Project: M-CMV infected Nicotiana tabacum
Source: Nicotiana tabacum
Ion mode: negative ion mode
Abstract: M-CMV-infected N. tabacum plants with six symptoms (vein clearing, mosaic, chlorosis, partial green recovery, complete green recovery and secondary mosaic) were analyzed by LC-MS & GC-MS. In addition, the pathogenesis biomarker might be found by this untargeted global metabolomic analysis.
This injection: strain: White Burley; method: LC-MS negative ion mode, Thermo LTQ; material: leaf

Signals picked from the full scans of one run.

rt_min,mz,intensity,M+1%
0.20,222.3,1.0e3,-
0.26,120.3,1.4e3,-
0.29,222.8,1.2e3,-
0.37,222.2,6.4e2,-
0.42,222.6,1.5e3,-
0.55,96.1,1.4e3,-
0.56,219.0,1.7e3,-
0.56,427.1,1.4e3,-
0.56,638.3,1.2e3,-
0.58,714.5,7.4e2,-
0.59,294.6,4.3e3,-
0.59,552.6,3.6e3,-
0.59,305.1,3.3e3,-
0.59,235.1,1.0e3,-
0.60,158.9,5.8e3,-
0.60,398.0,3.4e3,-
0.60,359.0,3.1e3,-
0.60,488.5,1.5e3,-
0.60,616.6,8.6e2,-
0.60,262.1,7.8e2,-
0.62,461.9,5.6e3,-
0.62,412.8,5.1e3,-
0.62,427.0,3.3e3,-
0.62,95.1,5.8e3,-
0.62,345.0,5.6e3,-
0.62,422.0,5.0e3,-
0.62,189.1,4.9e3,-
0.62,153.0,4.8e3,-
0.62,796.6,4.8e3,-
0.62,282.1,4.8e3,-
0.62,476.0,4.7e3,-
0.62,509.0,4.6e3,-
0.62,523.9,4.6e3,-
0.62,220.0,4.5e3,-
0.62,290.0,4.4e3,-
0.62,425.1,4.3e3,-
0.62,353.0,4.2e3,-
0.62,477.0,4.2e3,-
0.62,260.1,4.1e3,-
0.62,386.1,4.1e3,-
0.62,358.0,4.1e3,-
0.62,350.1,4.0e3,-
0.62,452.1,3.8e3,-
0.62,423.0,3.6e3,-
0.62,399.1,3.4e3,-
0.62,976.5,3.4e3,-
0.62,394.0,3.4e3,-
0.62,696.0,3.1e3,-
0.62,443.0,2.9e3,-
0.62,746.5,2.6e3,-
0.63,292.1,5.9e3,-
0.63,527.0,5.9e3,-
0.63,680.9,5.8e3,-
0.63,617.0,5.3e3,-
0.63,508.0,5.3e3,-
0.63,618.9,5.1e3,-
0.63,506.1,5.0e3,-
0.63,336.0,5.0e3,-
0.63,538.9,4.8e3,-
0.63,520.1,4.7e3,-
0.63,663.0,4.7e3,68
0.63,624.8,4.6e3,-
0.63,507.0,4.6e3,-
0.63,468.9,4.6e3,-
0.63,620.0,4.6e3,-
0.63,725.9,4.4e3,68
0.63,646.9,4.3e3,-
0.63,887.7,4.3e3,-
0.63,348.0,4.3e3,-
0.63,728.9,4.2e3,-
0.63,524.8,4.2e3,-
0.63,374.9,4.1e3,-
0.63,580.9,4.1e3,-
0.63,407.0,4.1e3,-
0.63,395.9,4.1e3,-
0.63,648.9,4.0e3,-
0.63,378.9,4.0e3,-
0.63,496.0,3.9e3,-
0.63,497.0,3.9e3,-
0.63,484.7,3.9e3,-
0.63,891.4,3.8e3,-
0.63,576.9,3.8e3,-
0.63,728.0,3.8e3,-
0.63,678.0,3.8e3,-
0.63,177.0,3.7e3,-
0.63,421.0,3.6e3,-
0.63,519.1,3.6e3,-
0.63,522.9,3.5e3,-
0.63,999.7,3.5e3,-
0.63,759.7,3.5e3,-
0.63,589.9,3.5e3,-
0.63,451.0,3.2e3,-
0.63,687.7,3.2e3,-
0.63,565.0,3.1e3,-
0.63,622.9,3.0e3,-
0.63,665.1,2.8e3,-
0.64,942.9,5.4e3,-
0.64,676.8,5.2e3,-
0.64,854.8,5.2e3,-
0.64,698.6,5.2e3,-
